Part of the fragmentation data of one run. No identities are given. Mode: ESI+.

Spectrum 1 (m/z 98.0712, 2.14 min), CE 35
m/z (Th) = 55.018; 56.049; 57.044; 70.065; 71.068; 98.071
Abund = 318; 336; 1000; 308; 291; 489

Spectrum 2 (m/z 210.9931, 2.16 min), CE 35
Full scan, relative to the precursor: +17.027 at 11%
m/z (Th) = 43.018; 55.054; 59.049; 65.885; 67.054; 81.070; 95.085; 141.820
Abund = 597; 1000; 350; 299; 981; 469; 789; 357

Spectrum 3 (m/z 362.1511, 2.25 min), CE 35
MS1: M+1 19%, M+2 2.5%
m/z (Th) = 83.931; 136.959; 263.108; 320.167
Abund = 411; 440; 982; 1000

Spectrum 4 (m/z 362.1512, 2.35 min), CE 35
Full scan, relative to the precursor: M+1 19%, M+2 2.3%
m/z (Th) = 95.922; 118.883; 167.888; 350.771
Abund = 937; 822; 845; 1000

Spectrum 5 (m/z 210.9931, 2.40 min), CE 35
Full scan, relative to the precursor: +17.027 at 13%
m/z (Th) = 41.038; 43.018; 55.054; 67.054; 81.044; 81.070; 93.070; 95.085; 97.101; 184.788
Abund = 385; 764; 822; 1000; 463; 506; 346; 729; 314; 350

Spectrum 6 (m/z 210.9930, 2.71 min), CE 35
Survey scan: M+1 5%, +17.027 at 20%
m/z (Th) = 41.038; 43.018; 55.054; 67.054; 69.070; 81.045; 81.070; 95.085; 105.070; 109.101
Abund = 515; 550; 685; 628; 454; 689; 726; 1000; 406; 427

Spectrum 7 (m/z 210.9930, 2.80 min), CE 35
m/z (Th) = 44.918; 55.018; 55.054; 59.060; 67.054; 69.069; 81.044; 81.070; 94.065; 95.085
Abund = 491; 555; 962; 541; 760; 533; 955; 1000; 549; 647

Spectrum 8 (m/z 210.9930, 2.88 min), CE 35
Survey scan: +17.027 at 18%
m/z (Th) = 43.018; 53.930; 55.054; 67.054; 81.044; 81.070; 95.085; 109.101; 121.115; 168.127
Abund = 470; 384; 1000; 631; 650; 700; 751; 408; 374; 409

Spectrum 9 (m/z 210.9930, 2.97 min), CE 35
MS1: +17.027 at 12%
m/z (Th) = 51.058; 55.054; 67.054; 76.024; 81.044; 81.070; 93.861; 95.085; 122.991; 132.104
Abund = 498; 915; 1000; 507; 807; 642; 465; 934; 497; 490

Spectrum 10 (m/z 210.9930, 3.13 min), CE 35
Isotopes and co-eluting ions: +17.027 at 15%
m/z (Th) = 43.018; 55.054; 57.903; 67.054; 70.065; 78.003; 81.070; 83.053; 95.085; 151.123
Abund = 544; 997; 508; 848; 539; 530; 1000; 587; 760; 778

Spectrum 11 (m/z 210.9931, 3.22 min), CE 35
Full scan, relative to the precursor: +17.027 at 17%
m/z (Th) = 55.054; 67.054; 81.069; 81.986; 93.069; 95.085; 110.062; 198.956
Abund = 531; 620; 769; 437; 607; 1000; 412; 402

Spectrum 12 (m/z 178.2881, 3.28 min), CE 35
m/z (Th) = 44.049; 45.033; 58.065; 64.940; 69.033; 91.054; 103.093; 119.049
Abund = 350; 390; 427; 276; 874; 1000; 255; 317

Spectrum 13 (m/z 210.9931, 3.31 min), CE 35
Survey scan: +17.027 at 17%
m/z (Th) = 43.018; 55.054; 67.054; 81.070; 91.054; 93.028; 95.060; 95.085; 109.101; 151.123
Abund = 724; 846; 1000; 556; 610; 454; 533; 993; 567; 490

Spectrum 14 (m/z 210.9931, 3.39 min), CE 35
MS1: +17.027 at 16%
m/z (Th) = 43.018; 45.942; 55.054; 67.054; 67.929; 69.070; 81.044; 81.070; 95.085; 109.101
Abund = 787; 349; 712; 565; 298; 511; 578; 1000; 912; 434

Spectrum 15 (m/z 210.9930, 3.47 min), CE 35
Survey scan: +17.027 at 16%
m/z (Th) = 43.018; 55.054; 67.054; 81.070; 93.069; 95.060; 95.085; 168.084
Abund = 584; 1000; 632; 805; 336; 312; 637; 334

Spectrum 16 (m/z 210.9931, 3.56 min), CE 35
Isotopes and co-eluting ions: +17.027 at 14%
m/z (Th) = 43.018; 55.054; 67.054; 69.070; 81.044; 81.070; 83.085; 95.060; 95.085; 97.042
Abund = 789; 875; 617; 320; 467; 859; 316; 339; 1000; 315

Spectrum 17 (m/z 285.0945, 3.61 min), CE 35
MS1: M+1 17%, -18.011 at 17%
m/z (Th) = 85.083; 90.996; 96.037; 238.909; 253.068; 257.063; 268.091; 285.094
Abund = 142; 134; 120; 141; 406; 176; 394; 1000

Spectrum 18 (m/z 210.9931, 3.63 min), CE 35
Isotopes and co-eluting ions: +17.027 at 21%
m/z (Th) = 43.018; 55.054; 67.054; 69.070; 79.054; 81.044; 81.069; 85.945; 93.070; 95.085
Abund = 568; 1000; 841; 679; 429; 544; 979; 403; 448; 740

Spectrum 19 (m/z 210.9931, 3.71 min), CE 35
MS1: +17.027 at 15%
m/z (Th) = 41.038; 43.018; 55.054; 67.054; 69.070; 81.045; 81.070; 95.085; 152.879; 171.792
Abund = 381; 689; 884; 1000; 324; 513; 758; 643; 318; 284

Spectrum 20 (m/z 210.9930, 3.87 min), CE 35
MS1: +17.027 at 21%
m/z (Th) = 43.018; 51.058; 55.054; 67.054; 69.070; 81.070; 95.085; 109.101; 169.834; 193.170
Abund = 845; 429; 760; 1000; 568; 902; 979; 456; 386; 359

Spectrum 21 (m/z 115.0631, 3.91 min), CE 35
m/z (Th) = 43.029; 44.026; 44.049; 45.046; 45.053; 47.909; 49.019; 87.075; 108.123; 115.063
Abund = 62; 18; 1000; 119; 747; 16; 15; 27; 15; 69

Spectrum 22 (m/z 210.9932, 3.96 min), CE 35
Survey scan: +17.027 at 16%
m/z (Th) = 43.018; 55.054; 57.070; 59.049; 67.003; 67.054; 81.070; 88.938; 95.085; 164.058
Abund = 601; 533; 642; 371; 439; 947; 740; 394; 1000; 507

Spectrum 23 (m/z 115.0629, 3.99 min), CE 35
m/z (Th) = 43.029; 44.049; 45.046; 45.053; 45.975; 72.044; 77.032; 85.937; 106.884; 115.063
Abund = 85; 1000; 104; 737; 16; 19; 16; 17; 16; 76

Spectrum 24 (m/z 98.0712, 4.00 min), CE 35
m/z (Th) = 42.034; 48.939; 56.049; 57.044; 62.016; 89.067; 98.071
Abund = 590; 267; 324; 1000; 341; 282; 495

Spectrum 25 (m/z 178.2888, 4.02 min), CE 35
m/z (Th) = 51.896; 55.055; 58.997; 69.033; 73.028; 91.054; 117.854; 120.080; 135.099; 137.046
Abund = 494; 426; 363; 434; 660; 583; 419; 568; 484; 1000

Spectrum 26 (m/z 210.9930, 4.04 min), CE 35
m/z (Th) = 53.002; 67.054; 81.070; 87.934; 91.054; 95.085
Abund = 535; 1000; 942; 535; 684; 684

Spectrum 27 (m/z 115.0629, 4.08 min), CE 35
m/z (Th) = 43.029; 43.967; 44.049; 45.046; 45.053; 77.037; 104.912; 115.063
Abund = 87; 18; 1000; 133; 758; 15; 16; 95

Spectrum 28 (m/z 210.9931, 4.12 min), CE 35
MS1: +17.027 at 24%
m/z (Th) = 43.018; 55.054; 67.054; 69.070; 81.070; 95.085; 119.950; 199.771
Abund = 881; 707; 658; 632; 1000; 929; 560; 505

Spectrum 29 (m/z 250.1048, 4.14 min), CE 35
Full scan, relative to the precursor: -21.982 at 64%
m/z (Th) = 44.049; 86.071; 114.066
Abund = 144; 10; 1000

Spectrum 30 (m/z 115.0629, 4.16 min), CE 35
m/z (Th) = 43.029; 44.049; 45.046; 45.053; 65.014; 76.900; 112.860; 115.063
Abund = 71; 1000; 135; 795; 18; 18; 21; 78

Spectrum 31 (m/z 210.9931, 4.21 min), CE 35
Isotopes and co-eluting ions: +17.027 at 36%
m/z (Th) = 43.018; 55.054; 67.054; 109.076; 115.062; 120.080; 126.143; 139.033; 151.122; 190.200
Abund = 754; 1000; 477; 483; 430; 465; 483; 479; 523; 436

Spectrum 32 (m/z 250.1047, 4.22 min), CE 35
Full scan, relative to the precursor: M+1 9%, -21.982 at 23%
m/z (Th) = 44.049; 114.066
Abund = 149; 1000

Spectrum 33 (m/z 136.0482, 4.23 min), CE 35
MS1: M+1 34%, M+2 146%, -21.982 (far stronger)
m/z (Th) = 44.622; 48.626; 50.725; 51.157; 91.054; 92.425; 93.763; 109.192; 125.469; 126.218
Abund = 538; 497; 1000; 485; 700; 500; 551; 479; 510; 541

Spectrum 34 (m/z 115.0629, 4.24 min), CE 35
m/z (Th) = 43.029; 44.049; 45.046; 45.053; 87.074; 115.063
Abund = 79; 1000; 118; 757; 19; 79

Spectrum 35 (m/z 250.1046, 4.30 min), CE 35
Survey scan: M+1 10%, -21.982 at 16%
m/z (Th) = 44.049; 86.071; 114.066
Abund = 154; 13; 1000

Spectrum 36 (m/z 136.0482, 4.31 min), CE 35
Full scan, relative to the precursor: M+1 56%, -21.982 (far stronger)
m/z (Th) = 44.031; 78.097; 83.047; 85.893
Abund = 954; 990; 966; 1000

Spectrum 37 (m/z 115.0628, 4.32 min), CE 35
m/z (Th) = 43.029; 44.049; 45.046; 45.053; 75.081; 83.024; 87.074; 115.063
Abund = 108; 1000; 109; 763; 21; 20; 20; 64

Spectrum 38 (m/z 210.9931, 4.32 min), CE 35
m/z (Th) = 43.018; 67.054; 69.070; 81.070; 109.075; 117.963; 125.893; 135.980; 138.101; 151.122
Abund = 548; 858; 587; 1000; 472; 475; 475; 451; 518; 601

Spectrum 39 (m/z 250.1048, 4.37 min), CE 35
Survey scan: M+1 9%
m/z (Th) = 44.049; 86.071; 114.066
Abund = 144; 11; 1000

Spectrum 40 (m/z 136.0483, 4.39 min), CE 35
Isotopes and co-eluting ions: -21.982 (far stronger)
m/z (Th) = 42.017; 42.916; 66.996; 108.948
Abund = 862; 955; 902; 1000

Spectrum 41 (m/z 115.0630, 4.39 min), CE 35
m/z (Th) = 43.029; 44.049; 45.046; 45.053; 49.978; 52.999; 55.059; 115.063
Abund = 88; 1000; 132; 713; 29; 31; 26; 94

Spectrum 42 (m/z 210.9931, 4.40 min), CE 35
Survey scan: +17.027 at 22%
m/z (Th) = 43.018; 55.054; 67.054; 77.080; 81.070; 85.017; 92.121; 95.085; 100.895; 134.087
Abund = 1000; 879; 679; 508; 509; 399; 401; 978; 438; 401

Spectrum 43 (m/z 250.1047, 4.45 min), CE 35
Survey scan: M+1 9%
m/z (Th) = 44.049; 86.071; 114.066
Abund = 144; 10; 1000

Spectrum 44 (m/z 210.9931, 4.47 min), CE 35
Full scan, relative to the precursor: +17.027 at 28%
m/z (Th) = 43.018; 48.065; 55.054; 57.070; 59.049; 67.054; 69.070; 81.070; 95.060; 95.085
Abund = 769; 347; 786; 495; 352; 627; 389; 1000; 396; 785

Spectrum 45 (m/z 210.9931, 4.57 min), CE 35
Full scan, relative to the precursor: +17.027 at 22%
m/z (Th) = 43.018; 43.952; 55.054; 57.070; 67.054; 69.070; 81.044; 81.070; 83.085; 95.085
Abund = 581; 333; 711; 364; 434; 494; 379; 691; 393; 1000

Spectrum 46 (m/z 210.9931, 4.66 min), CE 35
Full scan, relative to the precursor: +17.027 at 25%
m/z (Th) = 43.018; 55.054; 57.070; 59.060; 67.054; 79.054; 81.070; 93.069; 95.085; 183.112
Abund = 477; 764; 559; 429; 923; 388; 1000; 363; 877; 346

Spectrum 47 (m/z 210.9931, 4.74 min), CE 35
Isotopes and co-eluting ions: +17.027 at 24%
m/z (Th) = 43.018; 55.054; 67.054; 79.054; 81.070; 91.054; 95.085; 109.101; 151.122; 193.133
Abund = 688; 733; 1000; 448; 566; 365; 849; 694; 426; 364

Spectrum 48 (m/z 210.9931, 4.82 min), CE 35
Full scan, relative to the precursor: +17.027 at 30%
m/z (Th) = 43.018; 54.002; 55.054; 67.054; 69.070; 81.044; 81.070; 95.060; 95.085; 174.149
Abund = 890; 337; 1000; 792; 562; 454; 821; 361; 985; 361

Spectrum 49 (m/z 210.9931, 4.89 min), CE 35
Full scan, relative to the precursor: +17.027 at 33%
m/z (Th) = 43.018; 48.986; 55.054; 59.060; 67.054; 79.960; 81.070; 95.085; 104.075; 126.852
Abund = 1000; 320; 652; 376; 893; 396; 673; 824; 380; 361

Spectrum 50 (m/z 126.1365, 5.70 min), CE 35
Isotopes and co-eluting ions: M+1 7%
m/z (Th) = 42.034; 48.074; 58.065; 61.092; 62.088; 69.033; 81.044; 83.060; 97.071; 109.076
Abund = 380; 329; 325; 480; 991; 1000; 756; 330; 341; 830

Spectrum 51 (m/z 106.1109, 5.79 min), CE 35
m/z (Th) = 44.049; 47.038; 60.081; 61.084; 106.111
Abund = 209; 322; 499; 316; 1000

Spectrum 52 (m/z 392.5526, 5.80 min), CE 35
m/z (Th) = 70.982; 98.984; 109.101; 149.023; 150.027; 155.010; 206.855; 227.177; 358.888; 367.278
Abund = 337; 506; 290; 913; 373; 1000; 280; 281; 285; 303

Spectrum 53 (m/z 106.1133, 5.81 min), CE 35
m/z (Th) = 53.009; 53.996; 60.081; 61.902; 106.110
Abund = 496; 445; 1000; 549; 694

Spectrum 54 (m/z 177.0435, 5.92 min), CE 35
m/z (Th) = 41.904; 44.049; 45.033; 45.935; 85.994; 119.877; 134.096; 136.061; 149.096
Abund = 322; 555; 691; 384; 440; 468; 1000; 418; 397

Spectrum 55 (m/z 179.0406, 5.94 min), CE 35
m/z (Th) = 45.033; 45.935; 73.028; 91.873; 120.080
Abund = 560; 641; 670; 605; 1000

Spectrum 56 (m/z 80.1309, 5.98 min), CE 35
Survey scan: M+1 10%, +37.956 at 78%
m/z (Th) = 44.046; 60.074; 62.088
Abund = 307; 285; 1000

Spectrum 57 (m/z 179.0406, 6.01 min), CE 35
m/z (Th) = 45.033; 63.039; 68.941; 73.028; 128.991
Abund = 1000; 711; 854; 959; 721

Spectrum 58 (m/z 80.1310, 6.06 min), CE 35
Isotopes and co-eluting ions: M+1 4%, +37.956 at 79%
m/z (Th) = 41.411; 42.182; 44.046; 47.822; 49.275; 50.726; 60.074; 62.088; 62.098; 80.131
Abund = 89; 86; 198; 96; 93; 195; 121; 560; 1000; 725

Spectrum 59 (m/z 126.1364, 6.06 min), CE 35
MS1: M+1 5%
m/z (Th) = 53.036; 53.039; 61.092; 62.088; 69.033; 81.044
Abund = 315; 312; 356; 605; 705; 1000

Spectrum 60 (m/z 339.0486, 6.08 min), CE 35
m/z (Th) = 55.054; 69.070; 92.083; 93.070; 95.085; 152.134; 266.715; 300.672; 327.851; 328.163
Abund = 946; 1000; 846; 703; 890; 791; 855; 879; 999; 728

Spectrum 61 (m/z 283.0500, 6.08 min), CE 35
m/z (Th) = 46.744; 64.968; 73.352; 101.820; 154.050; 178.289; 215.713; 239.151
Abund = 527; 526; 436; 501; 530; 1000; 567; 570

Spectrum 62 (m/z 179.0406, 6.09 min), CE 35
m/z (Th) = 51.035; 73.028; 120.080; 161.112
Abund = 539; 1000; 747; 506

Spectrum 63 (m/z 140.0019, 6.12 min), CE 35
m/z (Th) = 57.935; 70.881; 79.893; 83.060; 98.984; 99.066; 127.014
Abund = 427; 456; 420; 810; 1000; 536; 478

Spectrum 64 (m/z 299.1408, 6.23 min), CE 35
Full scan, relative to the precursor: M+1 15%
m/z (Th) = 49.074; 57.070; 100.060; 197.107; 211.122; 212.130; 225.101; 239.118; 271.143; 299.139
Abund = 100; 181; 99; 182; 271; 272; 290; 184; 171; 1000

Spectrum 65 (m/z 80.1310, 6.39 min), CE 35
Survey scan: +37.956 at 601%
m/z (Th) = 42.927; 44.046; 60.074; 62.088
Abund = 94; 315; 254; 1000

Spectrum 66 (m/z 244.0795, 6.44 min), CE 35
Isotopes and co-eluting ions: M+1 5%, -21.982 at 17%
m/z (Th) = 55.054; 85.028; 101.073; 120.964; 201.085; 206.807; 244.078
Abund = 1000; 665; 556; 572; 570; 542; 821

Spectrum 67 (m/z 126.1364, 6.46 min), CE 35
m/z (Th) = 41.038; 61.092; 62.088; 69.033; 80.943; 81.044; 83.060; 108.044; 108.078; 119.026
Abund = 467; 384; 853; 1000; 275; 914; 396; 334; 273; 293

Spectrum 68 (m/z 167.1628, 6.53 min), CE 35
m/z (Th) = 42.034; 79.054; 92.057; 94.073; 95.049; 96.052; 104.057; 108.052; 121.084; 132.052
Abund = 26; 47; 38; 62; 16; 20; 327; 25; 1000; 14

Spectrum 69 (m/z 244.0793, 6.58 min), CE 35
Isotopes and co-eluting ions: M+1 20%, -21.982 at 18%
m/z (Th) = 47.076; 55.054; 71.933; 83.085; 93.070; 120.080; 144.102; 152.946; 194.225; 244.078
Abund = 364; 431; 361; 466; 501; 431; 665; 401; 392; 1000

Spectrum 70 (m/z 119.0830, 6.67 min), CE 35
m/z (Th) = 58.065; 59.068; 59.073; 60.076
Abund = 680; 1000; 409; 602

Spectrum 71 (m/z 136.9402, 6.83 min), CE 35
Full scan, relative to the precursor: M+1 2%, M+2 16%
m/z (Th) = 84.946; 90.073; 94.065; 131.171
Abund = 821; 1000; 975; 808

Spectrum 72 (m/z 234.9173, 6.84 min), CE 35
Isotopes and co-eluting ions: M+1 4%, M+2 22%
m/z (Th) = 58.065; 86.096; 136.940
Abund = 38; 1000; 921

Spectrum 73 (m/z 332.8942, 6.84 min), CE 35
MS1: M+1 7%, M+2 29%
m/z (Th) = 136.940; 234.917
Abund = 1000; 16

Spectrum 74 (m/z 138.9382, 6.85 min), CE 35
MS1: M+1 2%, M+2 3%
m/z (Th) = 40.961
Abund = 1000

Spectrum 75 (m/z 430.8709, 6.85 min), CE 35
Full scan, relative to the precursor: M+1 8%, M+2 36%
m/z (Th) = 136.940; 234.917
Abund = 1000; 312

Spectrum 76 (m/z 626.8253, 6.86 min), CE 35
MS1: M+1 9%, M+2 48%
m/z (Th) = 136.940; 234.917; 332.894
Abund = 1000; 641; 358

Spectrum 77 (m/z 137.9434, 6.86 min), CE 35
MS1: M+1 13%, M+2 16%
m/z (Th) = 44.725; 46.131; 56.519; 61.171; 86.311; 89.210; 99.685; 104.692; 105.418; 114.363
Abund = 890; 896; 822; 962; 1000; 858; 811; 970; 810; 814

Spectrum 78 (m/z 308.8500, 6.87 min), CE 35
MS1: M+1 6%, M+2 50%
m/z (Th) = 112.895; 136.940
Abund = 1000; 53

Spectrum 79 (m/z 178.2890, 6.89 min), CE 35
m/z (Th) = 40.961; 45.909; 57.963; 58.065; 62.914
Abund = 1000; 71; 86; 98; 96

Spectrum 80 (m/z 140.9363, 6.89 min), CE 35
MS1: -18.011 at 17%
m/z (Th) = 40.961
Abund = 1000

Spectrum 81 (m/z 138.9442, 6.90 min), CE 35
m/z (Th) = 40.961
Abund = 1000

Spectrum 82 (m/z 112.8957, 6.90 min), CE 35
m/z (Th) = 42.034; 43.029; 69.044; 70.065; 96.055; 110.881; 112.895
Abund = 176; 214; 220; 237; 381; 130; 1000

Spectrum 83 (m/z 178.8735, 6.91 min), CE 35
m/z (Th) = 40.961; 45.033; 56.017; 73.028; 178.873
Abund = 1000; 75; 47; 151; 178

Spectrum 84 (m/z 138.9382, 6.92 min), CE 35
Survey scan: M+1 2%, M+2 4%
m/z (Th) = 40.961; 48.277; 50.726; 87.341; 130.459
Abund = 1000; 11; 15; 10; 10

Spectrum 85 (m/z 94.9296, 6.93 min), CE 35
m/z (Th) = 41.038; 54.034; 55.054; 68.049; 83.108; 92.911; 94.929
Abund = 193; 406; 249; 503; 152; 151; 1000

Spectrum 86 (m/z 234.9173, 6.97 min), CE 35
m/z (Th) = 58.065; 86.096; 136.940
Abund = 43; 1000; 14

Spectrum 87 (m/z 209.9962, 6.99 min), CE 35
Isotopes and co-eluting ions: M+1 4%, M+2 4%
m/z (Th) = 59.049; 71.015; 87.044; 193.133
Abund = 576; 552; 1000; 672

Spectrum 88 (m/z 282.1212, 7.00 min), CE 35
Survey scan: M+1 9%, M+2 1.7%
m/z (Th) = 150.077
Abund = 1000

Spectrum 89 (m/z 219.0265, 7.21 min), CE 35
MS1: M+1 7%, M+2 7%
m/z (Th) = 47.528; 50.264; 51.624; 63.994; 71.737; 135.725; 149.823; 154.365; 169.802; 178.289
Abund = 333; 318; 297; 316; 312; 282; 315; 331; 359; 1000

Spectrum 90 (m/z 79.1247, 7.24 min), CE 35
m/z (Th) = 42.042; 44.046; 50.725; 59.068; 60.074; 61.082; 61.092; 62.088; 62.098; 79.124
Abund = 123; 221; 113; 120; 177; 511; 1000; 281; 161; 940

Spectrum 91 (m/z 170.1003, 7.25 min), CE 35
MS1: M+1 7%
m/z (Th) = 42.034; 68.049; 70.065; 98.008; 111.091; 143.962; 170.100
Abund = 140; 165; 304; 93; 352; 110; 1000

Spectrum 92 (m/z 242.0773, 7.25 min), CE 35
m/z (Th) = 45.899; 49.983; 58.065; 81.070; 98.975; 100.956; 118.967; 149.812; 157.165; 159.970
Abund = 367; 309; 367; 371; 897; 581; 1000; 426; 320; 442

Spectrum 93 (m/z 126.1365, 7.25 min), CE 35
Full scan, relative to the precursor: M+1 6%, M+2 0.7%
m/z (Th) = 40.266; 44.421; 49.693; 62.098; 62.191; 80.131; 82.137; 86.032; 110.189; 114.737
Abund = 72; 78; 64; 337; 70; 1000; 98; 68; 76; 78

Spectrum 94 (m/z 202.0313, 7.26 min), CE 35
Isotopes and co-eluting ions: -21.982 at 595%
m/z (Th) = 97.973; 123.062; 125.853; 141.998
Abund = 559; 535; 553; 1000

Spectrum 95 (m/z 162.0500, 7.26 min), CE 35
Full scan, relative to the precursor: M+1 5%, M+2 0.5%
m/z (Th) = 53.042; 53.068; 61.931; 64.059; 81.019; 91.054; 97.028; 97.908; 149.853; 162.050
Abund = 21; 22; 21; 21; 21; 27; 24; 21; 21; 1000

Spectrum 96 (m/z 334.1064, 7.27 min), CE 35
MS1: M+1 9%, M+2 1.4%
m/z (Th) = 170.100
Abund = 1000

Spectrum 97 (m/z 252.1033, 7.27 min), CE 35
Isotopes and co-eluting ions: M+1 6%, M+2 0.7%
m/z (Th) = 170.100
Abund = 1000

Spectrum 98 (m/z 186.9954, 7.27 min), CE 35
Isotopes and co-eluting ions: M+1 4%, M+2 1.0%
m/z (Th) = 104.992
Abund = 1000

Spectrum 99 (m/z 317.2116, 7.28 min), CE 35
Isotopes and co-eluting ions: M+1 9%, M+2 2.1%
m/z (Th) = 160.034; 170.100
Abund = 32; 1000

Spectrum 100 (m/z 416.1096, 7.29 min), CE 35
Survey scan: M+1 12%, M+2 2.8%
m/z (Th) = 104.992; 170.100; 252.103; 334.106
Abund = 11; 1000; 29; 42

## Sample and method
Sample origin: Homo sapiens
Instrument: Thermo Orbitrap Fusion Lumos Tribrid
Method: HILIC positive
Time: day 28 after CAR T infusion
Clinical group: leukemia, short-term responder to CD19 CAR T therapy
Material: bone marrow serum
Treatment: CD19 CAR T cell therapy
Sample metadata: outcome: Short term responders
Dataset: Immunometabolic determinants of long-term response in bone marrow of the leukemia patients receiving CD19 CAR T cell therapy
